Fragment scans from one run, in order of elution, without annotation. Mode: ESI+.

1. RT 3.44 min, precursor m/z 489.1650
**dominant (>50%)** 489.1658
**intermediate (15-50%)** 251.0798
**minor (<15%)** 89.0588, 103.0391, 115.0746, 131.0698, 133.0844, 145.0170, 153.0906, 163.0268, 167.0007, 169.0167, 175.1064, 181.0384, 185.0132, 214.1017, 247.0504, 252.0829, 255.0533, 265.1441, 270.1160, 273.0625, 274.0671, 291.0754, 292.0826, 294.1669, 317.0883, 339.1112, 361.1182, 362.1266, 365.1105, 379.0223, 393.4587, 470.7397, 472.7759, 487.2530

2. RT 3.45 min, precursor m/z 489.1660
**dominant (>50%)** 489.1656
**intermediate (15-50%)** 251.0799, 273.0630, 291.0747
**minor (<15%)** 89.0626, 113.0582, 124.0814, 133.0870, 145.0195, 163.0263, 181.0391, 183.0343, 185.0137, 187.1157, 189.1533, 203.0275, 203.1168, 213.0788, 216.1445, 251.0465, 252.0826, 255.0537, 255.0840, 269.0909, 270.1170, 273.0331, 286.1069, 299.1643, 317.0907, 318.1021, 361.1175, 362.1269, 413.1823, 467.1196, 473.1120, 486.2530

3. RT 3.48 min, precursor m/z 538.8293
**dominant (>50%)** 89.0598, 133.0869, 177.1128
**intermediate (15-50%)** 124.0814, 155.0995, 199.1249, 221.1404
**minor (<15%)** 80.0559, 87.0452, 90.0662, 102.0676, 107.0686, 131.0698, 134.0940, 164.1065, 166.0904, 168.1099, 175.0965, 178.1159, 243.1522, 263.1582, 265.1670, 287.1740, 289.1753, 291.1393, 309.1978, 523.2860, 531.8167, 535.8160, 536.8337, 537.2823, 537.3262

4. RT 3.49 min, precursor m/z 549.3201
**dominant (>50%)** 89.0607, 133.0855, 177.1120, 188.1042
**intermediate (15-50%)** 144.0772, 166.0906, 210.1176, 221.1378, 232.1327, 254.1429, 549.3199
**minor (<15%)** 87.0448, 90.0621, 107.0703, 124.0829, 131.0714, 146.0940, 155.0979, 175.0945, 199.1242, 243.1491, 265.1611, 276.1581, 283.1722, 353.2133, 371.2269, 397.2445, 523.2666, 538.8225, 546.2939, 546.8469, 547.3430

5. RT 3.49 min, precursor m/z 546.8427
**dominant (>50%)** 89.0598, 133.0869
**intermediate (15-50%)** 166.0904, 177.1128, 254.1447, 265.1619, 545.2918
**minor (<15%)** 87.0451, 92.9474, 117.0934, 124.0844, 126.0448, 134.0888, 137.0597, 144.0796, 153.0836, 155.1006, 178.1143, 188.1057, 191.0903, 199.1228, 210.1141, 217.1091, 221.1370, 230.1508, 232.1281, 239.1563, 243.1510, 276.1604, 393.2066, 481.2687, 502.8161, 538.3326, 538.8311, 546.8453

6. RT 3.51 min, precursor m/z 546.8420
**dominant (>50%)** 89.0606, 133.0854
**intermediate (15-50%)** 144.0753, 177.1120, 188.1032, 199.1265, 221.1389
**minor (<15%)** 80.0547, 87.0449, 90.0636, 102.0679, 103.0409, 133.0032, 147.0654, 155.0996, 162.0887, 166.0901, 175.0987, 186.1220, 195.1136, 210.1163, 232.1265, 240.1496, 243.1535, 254.1420, 265.1717, 283.1787, 287.1732, 309.1963, 338.1888, 354.2198, 384.1989, 392.2046, 525.2732, 538.3312, 545.2837

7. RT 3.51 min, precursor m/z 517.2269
**dominant (>50%)** 517.2241
**minor (<15%)** 80.0560, 99.9858, 122.0608, 133.0872, 146.0927, 161.0830, 165.0235, 165.0613, 167.1004, 177.1061, 182.0607, 210.1128, 217.0995, 220.0866, 221.0623, 221.1441, 233.1205, 233.1664, 239.1518, 240.1433, 243.1469, 261.1417, 268.1232, 271.0800, 341.2155, 354.1052, 370.2805, 389.1447, 445.0846, 453.2943, 463.8146, 473.2013, 501.2418, 515.1858, 515.2844

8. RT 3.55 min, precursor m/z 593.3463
**dominant (>50%)** 89.0596, 133.0849, 177.1109
**intermediate (15-50%)** 87.0460, 166.0913, 188.1035, 210.1156, 221.1401, 232.1287, 243.1513, 254.1438, 589.8103, 591.3263, 593.3434
**minor (<15%)** 80.0547, 90.0623, 91.0665, 102.0693, 134.0932, 144.0756, 155.1001, 175.0968, 199.1267, 244.8845, 265.1634, 274.1828, 276.1570, 298.1682, 309.1851, 313.1591, 397.2493, 551.2922, 590.3237, 590.6723, 590.8182, 590.8670

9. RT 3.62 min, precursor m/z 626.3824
**dominant (>50%)** 623.0305
**intermediate (15-50%)** 89.0600, 133.0871, 177.1116, 624.0326
**minor (<15%)** 87.0438, 117.0925, 124.0800, 155.1001, 199.1265, 221.1382, 243.1543, 243.9420, 245.9369, 246.9201, 265.1654, 274.9297, 541.0046, 559.0297, 622.0344, 623.8511, 624.3519

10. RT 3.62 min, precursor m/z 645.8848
**dominant (>50%)** 89.0607, 133.0859, 645.8840
**intermediate (15-50%)** 637.3737, 637.8739, 644.0090
**minor (<15%)** 87.0423, 134.0993, 144.0773, 147.0663, 166.0903, 177.1100, 177.1290, 195.0883, 254.1378, 285.1724, 317.6995, 612.5433, 613.3729, 634.8979, 635.3926, 638.3804, 643.4005, 643.9156, 643.9792, 644.3350

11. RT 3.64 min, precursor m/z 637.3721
**dominant (>50%)** 89.0618
**intermediate (15-50%)** 133.0854, 166.0886, 177.1144, 188.1017, 199.0916, 210.1176, 221.1393, 254.1377, 633.8486, 634.3429, 635.3901
**minor (<15%)** 80.0507, 124.0800, 155.1099, 175.0906, 190.0763, 193.0542, 195.0929, 213.1351, 232.1317, 237.1232, 253.1458, 329.1028, 355.2427, 356.0065, 397.2425, 415.3263, 539.0906, 559.8664, 561.2195, 577.6259, 596.8398, 601.3273, 629.2742, 634.8624

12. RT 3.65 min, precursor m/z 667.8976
**dominant (>50%)** 89.0609, 133.0865, 659.3910, 667.8965
**intermediate (15-50%)** 177.1144, 254.1435, 307.1526, 656.9149, 657.4123, 659.8771, 665.4227, 665.9220
**minor (<15%)** 163.0309, 178.1132, 327.2162, 340.2162, 363.1880, 384.1508, 462.7980, 474.2749, 581.7870, 586.1816, 640.3492, 651.1115, 657.9042, 665.3554, 665.5662

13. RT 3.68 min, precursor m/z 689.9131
**dominant (>50%)** 687.9393, 689.9081
**intermediate (15-50%)** 89.0606, 133.0854, 144.0781, 146.0968, 166.0895, 177.1098, 221.1381, 243.1206, 254.1436, 678.9120, 681.4089, 681.8992, 687.4294, 688.2940
**minor (<15%)** 155.0934, 168.1060, 178.1202, 199.1225, 209.1160, 210.1229, 276.1547, 330.2662, 374.1896, 403.2418, 425.2015, 631.1989, 679.4368, 680.4463, 680.4834, 687.8787

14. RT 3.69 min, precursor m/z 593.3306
**dominant (>50%)** 343.1667, 344.1726, 593.3302
**intermediate (15-50%)** 285.1599, 345.1790, 468.2455, 469.2547, 470.2674, 591.3161
**minor (<15%)** 137.0611, 164.0699, 180.1048, 197.1118, 211.1206, 217.2513, 225.1404, 271.1432, 283.1442, 347.1762, 357.0980, 419.1529, 467.2428, 470.1994, 471.2670, 590.3125

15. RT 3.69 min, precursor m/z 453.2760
**dominant (>50%)** 89.0599, 215.1273
**intermediate (15-50%)** 133.0875, 155.1047, 177.1113, 435.2574
**minor (<15%)** 80.0533, 90.0633, 97.1039, 104.0433, 124.0800, 138.0342, 162.0895, 164.1025, 168.1082, 177.0879, 203.1311, 210.1126, 216.1331, 221.1371, 230.1564, 253.1155, 259.1552, 281.2242, 283.1721, 285.2640, 293.2183, 297.1515, 347.2050, 391.2319, 408.1938, 417.2613, 430.6558, 433.3712, 438.2421, 447.1609

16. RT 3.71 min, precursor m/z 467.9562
**dominant (>50%)** 89.0596, 133.0850, 215.1286
**intermediate (15-50%)** 87.0451, 102.0694, 124.0820, 134.0883, 146.0954, 166.0941, 177.1160, 221.1408, 435.2624
**minor (<15%)** 80.0540, 144.0774, 155.1028, 164.1062, 165.7964, 168.1083, 186.0669, 190.0658, 197.1225, 199.1301, 217.1142, 232.1312, 233.1262, 255.1466, 261.1263, 297.8124, 303.1763, 324.1761, 332.0947, 376.1037, 383.1689, 449.2699, 453.2717

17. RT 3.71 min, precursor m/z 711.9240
**dominant (>50%)** 711.9250
**intermediate (15-50%)** 89.0609, 133.0814, 539.0017, 608.1293, 703.4029, 709.3599, 709.4509, 709.6613
**minor (<15%)** 107.0887, 166.0896, 175.0940, 205.0508, 253.1593, 265.1645, 287.1799, 303.1485, 309.1881, 317.7045, 329.1670, 331.1716, 407.2296, 415.2438, 437.0971, 446.2443, 459.7587, 469.1988, 554.3070, 557.9933, 632.9200, 635.5416, 663.3494, 689.5577, 703.9274

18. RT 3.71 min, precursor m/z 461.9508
**dominant (>50%)** 89.0609, 133.0853, 177.1122
**intermediate (15-50%)** 80.0558, 102.0687, 124.0795, 146.0930, 155.1019, 164.1035, 188.1036, 460.2380, 460.2908
**minor (<15%)** 99.0448, 107.0721, 111.0734, 125.0789, 149.0848, 165.0740, 167.0796, 205.1001, 219.1133, 221.1375, 239.1527, 245.1175, 265.1130, 268.1223, 274.2406, 290.0662, 306.1528, 322.2188, 399.9066, 405.1830, 426.2381, 437.2226, 459.2633, 460.2108

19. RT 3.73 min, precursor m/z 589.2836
**dominant (>50%)** 343.1653, 589.2829
**intermediate (15-50%)** 344.1711
**minor (<15%)** 115.0739, 124.0839, 133.0858, 166.0901, 209.1342, 211.1251, 221.1389, 227.9265, 269.1273, 271.1399, 272.8272, 283.1512, 285.1642, 327.9448, 345.1779, 362.7116, 449.2167, 451.6607, 466.2363, 467.2385, 468.2472, 532.2294, 567.6975, 586.2650, 587.0533, 587.2193

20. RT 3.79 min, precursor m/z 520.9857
**dominant (>50%)** 89.0591, 133.0856
**intermediate (15-50%)** 80.0555, 102.0669, 124.0818, 146.0952, 155.0998, 177.1124, 199.1283, 221.1366, 519.2730
**minor (<15%)** 87.0453, 91.0240, 117.0926, 119.0689, 134.0892, 142.0895, 164.1049, 166.0941, 168.1080, 175.0854, 178.1192, 179.1155, 211.1317, 243.1224, 251.1485, 272.1512, 276.1552, 309.1996, 329.1108, 437.2390, 441.2653, 459.1458, 503.3063, 518.2807, 518.9471

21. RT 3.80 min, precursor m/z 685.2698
**dominant (>50%)** 685.2690
**minor (<15%)** 128.0035, 133.0828, 143.0869, 149.0711, 177.1160, 215.1254, 239.0833, 241.1062, 257.0772, 275.0692, 301.0980, 303.0947, 304.1576, 305.7920, 322.0836, 363.8980, 367.8746, 369.2426, 375.1777, 383.1030, 431.1506, 432.1394, 451.1432, 479.2120, 539.2281, 539.2657, 555.1922, 579.2076, 580.2181, 624.3679, 646.2241, 661.0446, 677.8253, 683.3481, 683.4229

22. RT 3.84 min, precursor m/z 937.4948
**dominant (>50%)** 481.2799
**intermediate (15-50%)** 463.2682, 482.2852
**minor (<15%)** 301.1853, 349.2188, 367.2164, 379.0603, 391.2390, 403.2506, 409.2350, 422.2657, 427.2444, 435.2743, 445.2583, 464.2683, 479.2066, 483.2925, 497.2080, 503.2616

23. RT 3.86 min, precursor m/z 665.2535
**dominant (>50%)** 665.2518
**minor (<15%)** 133.0889, 177.1129, 218.1085, 229.0884, 235.1063, 265.1648, 285.1610, 299.1447, 333.0720, 339.1233, 369.0211, 399.2034, 405.1616, 425.1669, 431.1394, 432.1572, 441.0911, 451.1853, 479.9217, 503.1585, 519.1879, 552.3465, 577.2927, 582.0461, 585.3273, 605.2424, 609.2318, 634.2114, 638.2565, 656.2957, 662.3738, 662.8794, 663.3021, 663.3329, 663.3876

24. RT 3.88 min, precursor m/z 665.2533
**dominant (>50%)** 665.2519
**minor (<15%)** 87.0440, 89.0584, 133.0823, 151.1193, 159.1231, 210.1195, 221.1337, 225.1859, 231.0377, 257.1107, 265.1676, 277.0391, 277.1018, 278.0572, 281.1185, 299.1531, 312.1216, 314.1260, 410.1256, 419.2364, 430.3588, 507.9754, 508.0569, 543.3169, 611.4442, 639.0939, 642.0205, 645.5228, 649.9808, 657.6675, 662.3767, 662.4307, 662.8878, 663.2703, 663.3717

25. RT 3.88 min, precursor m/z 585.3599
**dominant (>50%)** 89.0596, 133.0874, 177.1150, 215.1282
**intermediate (15-50%)** 80.0561, 124.0816, 166.0910, 243.1540, 259.1607, 577.6849
**minor (<15%)** 102.0675, 144.0783, 155.0968, 175.0963, 178.1300, 185.1167, 188.1046, 189.1083, 195.0837, 206.0875, 221.1357, 222.1482, 250.9802, 256.1614, 257.8139, 265.1645, 271.1688, 276.1559, 287.1738, 303.1548, 321.8390, 558.0076, 567.3270, 579.3583, 583.2600, 583.3627

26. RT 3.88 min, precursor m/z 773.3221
**dominant (>50%)** 773.3210
**minor (<15%)** 117.0682, 143.0993, 149.1338, 163.0359, 166.0864, 185.1328, 202.1322, 212.1512, 229.0544, 297.1623, 306.8027, 327.0860, 329.1570, 345.1500, 372.1714, 373.0764, 419.2012, 429.6837, 430.3303, 431.0452, 451.1517, 453.0045, 470.1154, 493.2250, 519.2050, 557.2119, 601.9783, 616.1432, 630.2890, 633.2800, 667.2578, 671.4279, 682.7646, 742.1266, 761.3394

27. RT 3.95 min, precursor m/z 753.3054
**dominant (>50%)** 753.3029
**minor (<15%)** 155.0692, 181.1121, 204.1531, 217.1013, 287.0854, 298.1121, 314.1265, 339.0448, 340.0265, 340.1108, 345.1503, 350.0339, 413.0010, 431.1559, 459.3180, 461.9170, 505.1347, 519.1992, 544.1992, 562.6948, 587.2438, 613.8677, 626.7411, 637.2468, 660.1839, 681.9876, 709.9558, 733.3381, 734.3824, 748.3781, 750.4490, 750.9301, 751.2994, 751.3660, 751.4416

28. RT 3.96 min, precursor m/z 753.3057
**dominant (>50%)** 753.3047
**minor (<15%)** 102.0684, 121.1072, 133.0910, 141.0522, 160.9836, 170.0866, 173.0861, 177.1143, 180.1016, 218.0499, 243.0909, 279.0888, 281.1102, 283.1770, 289.0563, 298.8080, 301.1548, 307.1633, 345.1498, 393.0811, 407.1691, 423.1471, 519.1856, 521.1967, 609.2425, 623.6705, 647.2357, 651.3673, 737.3620, 749.3221, 749.6884, 749.9960, 750.3253, 750.4293, 751.4331

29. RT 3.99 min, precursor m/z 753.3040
**dominant (>50%)** 753.3066
**minor (<15%)** 111.0442, 127.0743, 155.0704, 169.9456, 177.1096, 217.1072, 221.0482, 315.1690, 316.2122, 325.1333, 431.1403, 443.4568, 450.2739, 473.2018, 490.0155, 491.9743, 503.8467, 567.7519, 569.6064, 573.2543, 591.2653, 593.2936, 621.2568, 647.2415, 647.2852, 687.0303, 695.3765, 699.0196, 729.9250, 733.3284, 738.2807, 750.3226, 750.4232, 750.9219, 751.3291

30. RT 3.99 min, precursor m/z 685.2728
**dominant (>50%)** 685.2726
**intermediate (15-50%)** 124.0802, 133.0876, 265.1620, 405.1631
**minor (<15%)** 80.0563, 125.8740, 149.0164, 150.1396, 169.0797, 177.1152, 190.1207, 196.1074, 199.1274, 219.0773, 227.0302, 303.0982, 329.1076, 363.0826, 419.2411, 422.4866, 432.1418, 446.1679, 451.1542, 456.0078, 465.2071, 526.2258, 527.2999, 542.9838, 567.1118, 590.9686, 611.3351, 675.0720, 682.0617, 682.3094, 682.3812

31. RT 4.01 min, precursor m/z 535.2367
**dominant (>50%)** 173.0814, 533.2938
**minor (<15%)** 89.0618, 102.0702, 111.0729, 133.0647, 133.0900, 143.0673, 146.0930, 155.0716, 155.0991, 156.0548, 177.1124, 199.1291, 201.9531, 210.1238, 216.1001, 217.1043, 227.1295, 228.1067, 243.1376, 246.1444, 263.1469, 297.1532, 344.0499, 345.1545, 352.1342, 356.1793, 358.9567, 373.2020, 389.1745, 390.1804, 429.1295, 517.2342, 520.2132, 533.2317

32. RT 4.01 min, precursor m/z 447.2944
**dominant (>50%)** 428.3141, 447.2930
**intermediate (15-50%)** 429.3223, 430.3336
**minor (<15%)** 119.0879, 128.0723, 145.1052, 148.0768, 150.1012, 155.0855, 161.1326, 173.0789, 173.1316, 177.1081, 187.0255, 197.1280, 199.1496, 219.0814, 235.0756, 240.0621, 255.2105, 271.2035, 300.8900, 311.1724, 315.0151, 315.2350, 334.1823, 337.1713, 359.0792, 391.1623, 407.0971, 421.2286, 425.2184, 431.3303, 445.1228, 445.2787

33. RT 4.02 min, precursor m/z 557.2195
**dominant (>50%)** 557.2230
**minor (<15%)** 79.0534, 89.0586, 99.0599, 126.0548, 133.0874, 155.0999, 165.9666, 169.1249, 173.0868, 176.0929, 177.1087, 178.1191, 203.0220, 217.0957, 218.0824, 221.1220, 253.1438, 261.1439, 309.1710, 319.0970, 332.1808, 344.2208, 373.2307, 385.1473, 403.2235, 408.0544, 411.1554, 420.0466, 435.1395, 494.7724, 497.7314, 508.8903, 511.0051, 512.5835, 536.2088

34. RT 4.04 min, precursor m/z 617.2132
**dominant (>50%)** 617.2129
**intermediate (15-50%)** 245.9377, 251.0795, 489.1675, 540.0071
**minor (<15%)** 163.0296, 208.9246, 210.9212, 212.9190, 227.9244, 227.9928, 229.9214, 243.9410, 246.9185, 247.9330, 254.9280, 269.9337, 273.0649, 274.9318, 285.9518, 287.9451, 288.9281, 289.9461, 290.9291, 291.0779, 311.9463, 329.9556, 331.9550, 351.9597, 361.1178, 393.9684, 413.9756, 455.9862, 475.9945, 477.9919, 558.0131

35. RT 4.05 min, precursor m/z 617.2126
**dominant (>50%)** 617.2140
**intermediate (15-50%)** 243.9404, 245.9379, 247.9335, 413.9777, 475.9930, 489.1594, 540.0067
**minor (<15%)** 163.0278, 204.9759, 206.9682, 212.9158, 246.9200, 248.9161, 251.0797, 267.9433, 269.9376, 273.0660, 274.9312, 285.9514, 287.9464, 289.9418, 290.9264, 291.0742, 309.9504, 311.9467, 329.9594, 331.9565, 333.9523, 351.9592, 393.9668, 415.9706, 455.9890, 477.9911, 490.1662, 558.0173

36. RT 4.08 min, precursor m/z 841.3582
**dominant (>50%)** 841.3552
**intermediate (15-50%)** 837.3625
**minor (<15%)** 80.0564, 149.0923, 182.1136, 218.0330, 229.1593, 261.1283, 292.1578, 295.1223, 352.9982, 376.1238, 430.0476, 458.2428, 510.1417, 540.1339, 590.4342, 598.2605, 600.3802, 605.1987, 622.0225, 628.1356, 642.3925, 645.3055, 659.1990, 659.2784, 722.8775, 723.2861, 724.0568, 747.4644, 770.1282, 777.3527, 782.8316, 811.8645, 825.3830, 837.5088

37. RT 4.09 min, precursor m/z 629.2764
**dominant (>50%)** 629.2783
**minor (<15%)** 89.0560, 145.1007, 149.0721, 155.0973, 166.0851, 173.0856, 200.1390, 230.1452, 243.9554, 281.1752, 303.1978, 306.1084, 341.0319, 347.2127, 361.7278, 369.1043, 373.1894, 377.1663, 391.7167, 395.1060, 395.1664, 411.2367, 426.1066, 428.2791, 483.2154, 484.2220, 502.2397, 512.2901, 541.2233, 567.8503, 582.7004, 584.2293, 608.0663, 627.2681, 627.3464

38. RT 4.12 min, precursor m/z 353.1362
**dominant (>50%)** 353.1345
**intermediate (15-50%)** 251.0805, 289.1116, 291.0728
**minor (<15%)** 99.0453, 101.0620, 102.9941, 111.0459, 131.0868, 135.1146, 137.0569, 141.0236, 143.1055, 145.0182, 155.0699, 163.0293, 169.9898, 181.0373, 181.0630, 187.0629, 199.0379, 202.1062, 211.1618, 214.0867, 217.1024, 222.0810, 225.0739, 245.0872, 247.0522, 252.0898, 265.1214, 269.0851, 273.0641, 277.0544, 293.1316, 322.1139

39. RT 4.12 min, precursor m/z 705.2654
**dominant (>50%)** 705.2671
**intermediate (15-50%)** 251.0803, 273.0640
**minor (<15%)** 163.0283, 181.0364, 207.0546, 210.1182, 229.0275, 252.0808, 270.0987, 275.0950, 281.0668, 287.1151, 289.0327, 291.0749, 292.0833, 317.0897, 327.6628, 340.1179, 361.1137, 362.1198, 363.1234, 373.1029, 383.1095, 409.1331, 427.1164, 427.2306, 461.6983, 470.2534, 471.1476, 475.2023, 489.1691, 515.2428, 611.2632, 626.3855, 671.8568

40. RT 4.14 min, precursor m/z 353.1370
**dominant (>50%)** 353.1371
**intermediate (15-50%)** 289.1098, 291.0755
**minor (<15%)** 83.0438, 85.0638, 111.0438, 112.0473, 145.0165, 149.0952, 151.0069, 155.0675, 163.0278, 173.0811, 174.0666, 181.0377, 181.0609, 194.0209, 196.1289, 199.0930, 205.0392, 217.1068, 233.1119, 247.0394, 251.0836, 252.0898, 258.0712, 273.0602, 293.8766, 313.1277, 317.0996, 322.1183, 324.1125, 329.1643, 343.6885, 351.0960

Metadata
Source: Homo sapiens
Mass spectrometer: maXis
Study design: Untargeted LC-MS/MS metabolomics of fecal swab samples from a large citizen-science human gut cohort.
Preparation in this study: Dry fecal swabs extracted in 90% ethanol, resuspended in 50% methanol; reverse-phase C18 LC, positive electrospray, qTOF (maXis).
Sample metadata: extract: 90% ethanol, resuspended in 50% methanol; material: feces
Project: AmericanGut3K dataset
